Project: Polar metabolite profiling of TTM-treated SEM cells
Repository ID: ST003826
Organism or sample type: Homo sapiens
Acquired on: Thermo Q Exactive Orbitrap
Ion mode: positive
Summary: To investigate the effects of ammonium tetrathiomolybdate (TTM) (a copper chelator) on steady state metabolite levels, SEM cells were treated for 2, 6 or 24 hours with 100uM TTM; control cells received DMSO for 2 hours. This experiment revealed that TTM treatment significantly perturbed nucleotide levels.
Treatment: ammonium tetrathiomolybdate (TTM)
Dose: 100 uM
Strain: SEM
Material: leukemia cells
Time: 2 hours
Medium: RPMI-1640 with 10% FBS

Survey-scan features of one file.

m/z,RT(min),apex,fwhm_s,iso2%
182.049,6.80,1.9e5,15,-
190.083,6.80,1.9e5,20,-
276.119,6.80,1.8e5,19,-
357.181,6.80,1.6e5,12,-
296.077,6.80,1.6e5,46,-
297.193,6.80,1.2e5,37,-
445.385,6.80,1.1e5,41,-
215.075,6.80,1.1e5,19,-
336.312,6.80,9.3e4,28,-
286.112,6.80,9.1e4,9,-
272.125,6.80,8.8e4,10,-
195.077,6.82,3.7e5,35,-
211.012,6.82,1.6e5,15,-
560.000,6.82,1.2e5,20,-
380.338,6.82,1.1e5,16,-
394.354,6.82,1.0e5,21,-
90.092,6.84,7.1e5,20,-
196.061,6.84,5.7e5,52,-
136.061,6.84,2.0e5,42,-
296.149,6.84,1.6e5,13,-
187.108,6.84,1.5e5,35,-
193.061,6.84,1.4e5,24,-
322.125,6.84,1.3e5,15,-
171.041,6.84,1.1e5,15,-
103.039,6.84,1.0e5,15,-
208.082,6.84,9.1e4,12,-
72.081,6.86,7.5e5,24,-
290.135,6.86,2.5e5,10,-
136.022,6.86,1.4e5,41,-
192.051,6.86,1.4e5,10,-
228.099,6.86,1.4e5,22,-
214.033,6.86,1.0e5,8,-
345.130,6.86,9.7e4,6,-
77.091,6.88,8.1e5,15,-
213.124,6.88,1.8e5,34,-
179.043,6.88,1.7e5,15,-
216.051,6.88,1.6e5,29,-
85.076,6.88,1.4e5,8,-
158.058,6.88,1.3e5,15,-
390.104,6.88,9.1e4,14,-
316.115,6.88,8.7e4,10,-
215.103,6.90,7.8e5,22,-
118.050,6.90,1.5e5,59,-
262.112,6.90,1.1e5,7,-
186.124,6.90,1.0e5,19,-
123.097,6.90,9.9e4,9,-
333.082,6.90,9.8e4,20,-
434.130,6.90,9.8e4,13,-
272.088,6.92,4.1e5,19,-
95.061,6.92,3.7e5,34,-
194.067,6.92,2.4e5,14,-
331.065,6.92,1.4e5,31,-
227.067,6.92,1.4e5,43,-
172.080,6.92,1.0e5,19,-
245.085,6.92,8.2e4,12,-
215.114,6.94,2.2e5,16,-
361.077,6.94,1.8e5,34,-
279.128,6.94,1.7e5,16,-
175.072,6.94,1.0e5,10,-
277.138,6.96,4.8e5,15,-
210.077,6.96,3.1e5,28,-
117.114,6.96,1.9e5,32,-
238.129,6.96,1.9e5,17,-
162.009,6.96,1.8e5,60,-
320.135,6.96,1.5e5,44,-
373.076,6.96,1.4e5,19,-
406.136,6.96,1.4e5,35,-
266.067,6.96,9.9e4,8,-
788.619,6.96,9.1e4,8,-
116.107,6.98,1.8e5,46,-
382.136,6.98,1.1e5,50,-
336.177,7.00,1.6e5,20,-
156.049,7.00,1.1e5,18,-
215.067,7.02,5.3e5,57,-
299.118,7.02,3.8e5,19,-
324.130,7.02,1.3e5,26,-
244.094,7.02,1.1e5,29,-
188.056,7.02,1.0e5,15,-
101.060,7.02,9.9e4,17,-
220.130,7.02,8.1e4,6,-
109.040,7.04,4.0e5,19,-
170.118,7.04,2.2e5,116,-
210.101,7.04,1.8e5,66,-
722.512,7.04,1.8e5,148,-
271.141,7.04,1.7e5,20,-
367.095,7.04,1.1e5,13,-
428.277,7.04,1.0e5,7,-
116.065,7.06,3.3e5,15,-
230.086,7.06,3.0e5,20,-
156.102,7.06,2.9e5,15,-
155.011,7.06,2.4e5,13,-
217.119,7.06,1.3e5,37,-
152.035,7.06,1.2e5,25,-
126.128,7.06,1.1e5,27,-
326.255,7.06,1.1e5,6,-
279.181,7.06,8.6e4,14,-
265.083,7.07,1.1e5,17,-
115.087,7.07,1.1e5,19,-
128.144,7.07,9.9e4,10,-
354.141,7.07,8.3e4,15,-
